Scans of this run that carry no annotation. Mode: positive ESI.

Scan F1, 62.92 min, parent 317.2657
Peak m/z = 244.1798 261.0512 271.2019 273.1316 274.1165
RA = 32 7 100 59 13

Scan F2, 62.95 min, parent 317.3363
Peak m/z = 271.1465 275.0235
RA = 45 100

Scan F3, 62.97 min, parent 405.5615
Peak m/z = 258.1169 293.0982 314.9920 321.2760 333.2733 335.2261 359.2354 363.3980 375.3047 378.0858
RA = 36 100 45 70 31 92 79 26 39 42

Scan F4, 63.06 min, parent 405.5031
Peak m/z = 222.9299 293.1305 295.1840 321.0851 322.2375 330.0234 335.1743 360.1680 377.0930 387.2419
RA = 15 100 35 26 40 21 90 12 37 18

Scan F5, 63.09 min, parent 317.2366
Peak m/z = 232.9601 255.0542
RA = 55 100

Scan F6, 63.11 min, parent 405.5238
Peak m/z = 268.7734 277.0988 293.2031 295.1416 321.2039 335.1877 336.2106 359.1184 360.1009 377.1932
RA = 27 11 75 26 32 100 50 22 14 12

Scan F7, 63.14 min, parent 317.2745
Peak m/z = 226.1794 248.9607
RA = 100 52

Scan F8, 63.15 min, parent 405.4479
Peak m/z = 277.1300 293.0864 312.2109 320.2419 321.2380 335.1506 337.2536 359.1797 360.1796 391.1483
RA = 15 88 18 13 23 100 18 20 16 12

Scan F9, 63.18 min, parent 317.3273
Peak m/z = 216.1165
RA = 100

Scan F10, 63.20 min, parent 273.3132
Peak m/z = 213.0234 231.9915 254.1763
RA = 100 33 11

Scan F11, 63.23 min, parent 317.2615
Peak m/z = 271.9957 272.1919 275.1121
RA = 100 42 35

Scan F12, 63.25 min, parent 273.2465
Peak m/z = 226.0856 256.2108
RA = 76 100

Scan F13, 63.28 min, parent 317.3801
Peak m/z = 256.2111 271.0266
RA = 100 24

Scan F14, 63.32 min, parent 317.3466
Peak m/z = 248.9274 249.8045 256.2733
RA = 17 74 100

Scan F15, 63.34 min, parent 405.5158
Peak m/z = 267.8359 291.2420 293.1710 314.1796 321.2090 335.1941 335.3795 336.2455 349.0252 361.2104
RA = 10 8 100 11 15 90 6 7 7 6

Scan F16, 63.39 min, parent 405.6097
Peak m/z = 200.9608 277.0352 291.1169 293.1388 294.1253 317.0233 321.0622 322.1483 335.2164 336.1824
RA = 10 19 17 100 21 11 14 31 36 59

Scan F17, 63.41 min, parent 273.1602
Peak m/z = 212.1797 256.1484
RA = 100 60

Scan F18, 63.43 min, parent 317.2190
Peak m/z = 249.6792 271.1053 273.0233
RA = 67 100 57

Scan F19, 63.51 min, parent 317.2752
Peak m/z = 231.1476 271.0862 281.1473
RA = 76 94 100

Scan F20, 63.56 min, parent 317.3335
Peak m/z = 249.8036
RA = 100

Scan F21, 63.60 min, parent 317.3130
Peak m/z = 202.9912 273.1495
RA = 66 100

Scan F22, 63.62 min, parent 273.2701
Peak m/z = 254.1157
RA = 100

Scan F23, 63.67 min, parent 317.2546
Peak m/z = 204.1168 274.0544
RA = 100 50

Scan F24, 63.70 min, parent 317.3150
Peak m/z = 271.0233 272.3354 287.0857
RA = 72 100 33

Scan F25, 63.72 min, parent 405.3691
Peak m/z = 267.1796 276.2420 293.1313 294.1906 321.1325 334.2496 335.1666 336.1892 337.0189 359.1770
RA = 18 22 76 21 27 19 100 23 11 12

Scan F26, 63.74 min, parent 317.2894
Peak m/z = 215.1416 245.0852 259.0166 298.1478
RA = 48 100 21 83

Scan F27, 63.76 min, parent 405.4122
Peak m/z = 293.1341 293.2897 294.1553 321.1686 335.2208 336.1713 359.0211 360.2488 387.2368 388.2518
RA = 100 15 15 34 81 24 30 12 13 34

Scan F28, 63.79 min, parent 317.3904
Peak m/z = 244.0856
RA = 100

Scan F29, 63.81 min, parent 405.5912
Peak m/z = 251.1528 253.0232 268.8605 293.0542 293.2338 294.3352 321.3021 335.2098 359.1797 387.2772
RA = 11 11 29 28 21 12 12 100 16 16

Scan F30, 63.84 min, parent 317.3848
Peak m/z = 231.0231 249.8355 290.8015 303.1487
RA = 100 36 21 97

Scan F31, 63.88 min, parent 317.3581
Peak m/z = 230.9893 261.1250
RA = 100 7

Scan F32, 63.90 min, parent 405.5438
Peak m/z = 274.2428 293.1383 294.1235 321.1165 335.1541 335.2623 347.1093 359.1102 360.2629 378.0857
RA = 15 72 20 19 100 19 14 17 39 19

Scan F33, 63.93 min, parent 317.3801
Peak m/z = 257.2421 274.1161 300.1161
RA = 100 23 54

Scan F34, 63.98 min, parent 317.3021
Peak m/z = 249.8983
RA = 100

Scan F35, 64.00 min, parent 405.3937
Peak m/z = 277.1005 293.1462 305.0291 321.0391 321.2519 334.2818 335.1542 337.1790 359.0973 388.4215
RA = 11 50 19 26 11 14 100 9 22 11

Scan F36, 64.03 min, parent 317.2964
Peak m/z = 214.0545 259.0858 261.0862 266.1479
RA = 89 89 100 13

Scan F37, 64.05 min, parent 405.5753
Peak m/z = 208.0233 216.0546 293.0944 294.0749 335.2432 336.0856 337.0027 345.1172 359.1352 360.3502
RA = 16 19 71 15 100 31 25 15 17 26

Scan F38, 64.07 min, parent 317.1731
Peak m/z = 256.2716
RA = 100

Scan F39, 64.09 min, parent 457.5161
Peak m/z = 202.0542 261.0885 275.0447 281.8694 313.1049 369.1842 373.1395 389.1248 402.1172 411.2948
RA = 9 76 15 14 100 55 14 14 10 16

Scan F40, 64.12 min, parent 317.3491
Peak m/z = 249.8347 261.1250 271.1462
RA = 100 5 28

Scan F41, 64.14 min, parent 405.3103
Peak m/z = 245.0232 285.2730 291.0232 293.1565 319.9295 321.2584 335.1660 335.3630 336.1824 358.3356
RA = 12 10 9 100 12 25 58 22 30 12

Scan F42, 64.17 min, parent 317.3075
Peak m/z = 256.1967
RA = 100

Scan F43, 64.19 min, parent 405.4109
Peak m/z = 263.9922 293.1774 295.1485 317.1747 321.1815 322.2173 335.2070 335.2931 349.1484 359.1679
RA = 8 100 15 7 20 5 49 7 9 10

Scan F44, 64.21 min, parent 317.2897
Peak m/z = 232.8043 260.9924 300.3348 301.1476
RA = 100 24 46 49

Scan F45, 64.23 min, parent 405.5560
Peak m/z = 224.9920 268.8890 293.1299 299.1796 314.1170 321.2090 335.2278 336.9226 360.2060 387.3358
RA = 22 13 100 13 17 36 44 12 16 22

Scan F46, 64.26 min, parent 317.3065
Peak m/z = 261.0766 273.1789
RA = 100 53

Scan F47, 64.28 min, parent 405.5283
Peak m/z = 249.0578 280.9305 293.0897 335.2043 336.8976 337.9921 347.1649 359.1254 362.1320 387.1484
RA = 31 41 33 29 41 42 100 65 28 99

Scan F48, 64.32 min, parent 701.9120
Peak m/z = 457.3095 458.3003 493.5718 575.4635 586.7144 591.4855 647.7113 657.5352 683.5192 684.5249
RA = 26 11 11 9 13 11 9 19 100 45

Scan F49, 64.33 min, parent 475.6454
Peak m/z = 268.1794 275.0544 350.2421 365.2288 431.2765 439.3008 457.3071 457.4568 458.2717 459.3018
RA = 14 9 9 20 17 9 100 13 36 23

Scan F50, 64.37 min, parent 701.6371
Peak m/z = 456.4926 457.2913 464.2422 493.3990 591.4695 657.5402 659.4313 678.4081 683.4811 684.4885
RA = 19 30 14 20 16 36 13 14 100 42

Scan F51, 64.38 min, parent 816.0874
Peak m/z = 255.0858 541.8396 607.3987 622.7424 643.4748 654.4922 681.6805 794.5834 796.7976 807.6318
RA = 28 41 41 40 38 28 25 26 100 56

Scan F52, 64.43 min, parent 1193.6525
Peak m/z = 355.1171 417.1941 607.6173 833.3470 855.5892 950.8370 1050.0875 1154.9302 1156.8979 1174.6331
RA = 73 93 38 37 28 45 67 28 76 100

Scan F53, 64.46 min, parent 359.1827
Peak m/z = 227.1004 237.0833 253.0543 268.0858 301.7106 323.3307 341.1587 350.1178 350.2695 350.6927
RA = 26 48 34 28 38 44 85 100 37 81

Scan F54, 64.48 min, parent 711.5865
Peak m/z = 335.8671 452.7527 523.8362 562.9927 589.5051 610.3673 659.3713 662.0864 676.0930 678.2436
RA = 54 29 30 42 42 29 30 100 34 48

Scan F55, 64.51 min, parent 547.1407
Peak m/z = 240.1793 321.1479 355.1171 462.7744 473.8990 502.1797 525.8048 529.6211 530.2427 537.4343
RA = 51 49 69 44 55 43 72 49 100 58

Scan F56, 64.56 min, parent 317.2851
Peak m/z = 201.0785 256.1795 258.1796 271.0858 280.2019 300.9106 305.9607
RA = 5 100 49 63 25 47 30

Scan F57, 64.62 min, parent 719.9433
Peak m/z = 501.6809 510.0911 521.8051 578.5399 579.6797 634.3002 659.5262 701.4948 701.7261 706.9302
RA = 100 44 59 93 45 37 38 46 45 41

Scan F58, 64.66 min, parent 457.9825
Peak m/z = 262.0544 313.1208 314.0602 315.1504 369.2373 421.1059 421.7126 441.3016 447.9296 448.7006
RA = 17 41 15 20 19 23 22 100 13 18

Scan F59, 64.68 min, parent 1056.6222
Peak m/z = 604.3076 685.2682 834.9276 838.0305 842.8683 878.5598 925.5592 970.2098 992.7635 1003.9072
RA = 100 75 63 88 93 80 66 72 68 64

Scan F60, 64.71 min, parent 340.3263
Peak m/z = 207.2042 208.1170 210.0774 227.1395 277.1653 277.8044 304.1920 322.1345 331.2582 331.6929
RA = 16 16 100 100 71 21 16 29 55 36

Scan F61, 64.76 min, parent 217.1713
Peak m/z = 202.8649
RA = 100

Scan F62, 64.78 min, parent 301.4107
Peak m/z = 217.0701 245.0735 277.9642 279.9597 280.8359 283.1069 283.2668 285.7732 286.9609 288.0546
RA = 29 100 42 9 22 46 17 17 16 18

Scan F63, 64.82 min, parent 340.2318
Peak m/z = 210.1226 211.0962 227.1190 266.1205 268.2021 304.2427 322.2145 322.8054 331.2900 331.7766
RA = 84 15 66 23 31 51 41 19 100 75

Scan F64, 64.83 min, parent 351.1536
Peak m/z = 222.9294 263.1791 329.0588 330.7734 332.6794 337.0232 340.8705 341.0182 342.2729 342.6821
RA = 42 49 18 48 44 23 100 45 29 68

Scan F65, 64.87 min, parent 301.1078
Peak m/z = 214.2108 216.0226 245.0234 254.9265 282.2346 283.1167 285.9288 286.8043 287.8995
RA = 92 38 68 9 100 19 15 18 84

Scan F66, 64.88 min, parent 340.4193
Peak m/z = 210.0466 228.0891 276.7009 277.2169 304.2964 317.2420 318.7735 322.2589 331.2259 331.7153
RA = 21 11 80 42 22 14 14 53 100 18

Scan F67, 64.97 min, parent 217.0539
Peak m/z = 204.0545
RA = 100

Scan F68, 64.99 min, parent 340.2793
Peak m/z = 210.1106 213.1486 220.2432 227.0522 227.2686 268.2578 269.2545 304.2473 322.2615 331.2408
RA = 80 23 16 38 16 19 16 84 99 100

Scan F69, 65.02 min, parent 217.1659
Peak m/z = 201.8040 208.8643
RA = 100 61

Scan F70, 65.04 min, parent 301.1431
Peak m/z = 223.1478 239.9598 240.9914 241.2766 245.0178 263.1171 265.0546 282.2126 283.1816 287.9920
RA = 22 22 32 18 100 17 41 92 95 90

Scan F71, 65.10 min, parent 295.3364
Peak m/z = 218.9926 231.0862 239.1362 251.3025 274.0233 276.9921 278.7734 282.8052 285.2343 285.9292
RA = 10 21 100 16 46 30 32 23 34 22

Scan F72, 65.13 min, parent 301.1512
Peak m/z = 213.9921 223.0859 245.0048 264.9902 272.8348 282.2295 282.9915 283.2133 284.1165 285.1796
RA = 48 50 100 14 19 44 41 90 42 35

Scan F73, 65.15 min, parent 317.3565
Peak m/z = 213.1170 217.1483 261.1378 273.1140 280.0859 297.1170 297.8671 299.3481 304.8967 314.9900
RA = 69 57 49 13 62 24 34 100 10 9

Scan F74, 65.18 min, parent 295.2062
Peak m/z = 221.2036 238.1165 239.0974 239.2683 251.2046 260.8045 267.0534 275.9919 281.3356
RA = 100 18 41 11 4 49 20 41 39

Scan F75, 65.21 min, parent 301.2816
Peak m/z = 213.0234 218.2730 227.0545 230.8985 245.0816 256.8351 282.1797 283.2403 285.8980 287.9483
RA = 99 92 78 68 88 75 61 100 71 83

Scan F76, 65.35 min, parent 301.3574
Peak m/z = 242.0543 245.0386 265.0482 270.9556 283.9916 284.8362 285.2412
RA = 25 100 6 4 39 21 47

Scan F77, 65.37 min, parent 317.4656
Peak m/z = 219.1168 257.1788 261.1271 273.0818 295.7734 299.1165 301.0541 302.1590 315.7690
RA = 17 13 25 8 14 22 14 100 6

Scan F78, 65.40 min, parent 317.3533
Peak m/z = 201.0845 235.0854 241.0543 253.1791 261.1163 288.9608 299.1937 300.9293 302.9922 305.9922
RA = 23 71 100 54 29 33 86 16 37 22

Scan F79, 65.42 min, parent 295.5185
Peak m/z = 207.0485 220.9707 239.0607 239.2788 251.1564 276.1797 277.1802 281.0234
RA = 40 49 52 31 100 68 11 4

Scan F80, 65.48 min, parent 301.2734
Peak m/z = 201.1797 223.0533 240.8357 245.0248 264.1171 281.9808 282.2465 285.9955 286.3351
RA = 53 8 27 100 22 45 25 22 13

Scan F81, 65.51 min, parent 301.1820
Peak m/z = 229.9921 242.1844 262.7399 277.8350 279.9615 282.3352 283.3039 286.0232 286.8046 287.0931
RA = 40 10 6 13 100 43 54 16 66 18

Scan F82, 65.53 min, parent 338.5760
Peak m/z = 205.1535 233.1442 237.0279 240.2454 300.8983 303.2482 320.3889 321.2942 322.3260 324.0861
RA = 9 15 5 6 5 100 5 82 7 6

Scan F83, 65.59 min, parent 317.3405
Peak m/z = 256.2675 281.0546 298.8768 299.1714 301.9604 302.7106 302.9987 304.8637
RA = 10 96 90 70 100 41 8 34

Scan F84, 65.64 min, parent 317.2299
Peak m/z = 205.1776 247.9602 255.1768 261.1172 271.0682 293.9587 295.8685 296.8890 301.8983
RA = 8 15 13 17 34 9 29 19 100

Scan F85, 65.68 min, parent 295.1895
Peak m/z = 220.9603 228.0542 239.0729 252.0537 271.7419 277.1472 277.9294 280.7733
RA = 10 32 100 9 16 16 16 27

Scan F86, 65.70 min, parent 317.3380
Peak m/z = 209.1158 254.1802 258.9592 276.8665 287.1147 297.8646 298.7412 303.0659 304.7105 315.0887
RA = 16 22 16 30 10 13 11 100 58 49

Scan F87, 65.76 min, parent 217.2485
Peak m/z = 204.0546
RA = 100

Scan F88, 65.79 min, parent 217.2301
Peak m/z = 213.7108
RA = 100

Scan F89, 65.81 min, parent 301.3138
Peak m/z = 230.2419 241.2102 244.9612 255.9603 272.3357 282.9912 283.2756 284.7108 284.9652 297.9607
RA = 62 25 100 26 23 13 13 26 19 12

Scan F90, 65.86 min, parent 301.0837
Peak m/z = 238.0233 241.0845 244.0220 245.0281 264.1523 276.8353 279.8045 282.0707 283.0728 285.3355
RA = 64 20 19 26 48 96 34 49 100 76

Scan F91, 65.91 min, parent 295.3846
Peak m/z = 207.2592 220.8983 239.0608 239.2100 251.2060 274.8987 277.0226 280.9854 283.0230 285.1266
RA = 56 95 100 22 99 55 16 15 32 16

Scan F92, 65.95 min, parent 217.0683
Peak m/z = 202.8976
RA = 100

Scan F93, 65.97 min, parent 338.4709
Peak m/z = 205.1178 212.1536 219.2126 233.1363 247.2632 254.1685 268.1262 303.2569 304.2640 321.3029
RA = 6 6 15 7 9 9 7 100 6 78

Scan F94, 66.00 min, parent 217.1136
Peak m/z = 203.0734
RA = 100

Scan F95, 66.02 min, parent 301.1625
Peak m/z = 204.0228 221.2420 230.1485 245.0566 282.1353 283.0851 285.3542 287.0858 287.8557 294.9605
RA = 13 37 17 84 63 40 100 29 29 30

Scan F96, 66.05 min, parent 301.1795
Peak m/z = 229.8672 238.0859 244.9602 255.0234 264.8611 281.8487 282.0875 283.1698 285.1166 286.9282
RA = 44 88 23 100 7 21 38 60 52 20

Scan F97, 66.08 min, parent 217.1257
Peak m/z = 201.7420 204.4293
RA = 77 100

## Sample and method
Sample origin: Salinispora
Instrument: amaZon X
Preparation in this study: Crude extracts of Salinispora cultures analysed by LC-MS/MS in positive mode on an amaZon X ion-trap instrument.
Sample: material: crude extract of culture; method: positive mode, amaZon X ion trap
Project: Salinispora species from Brazil
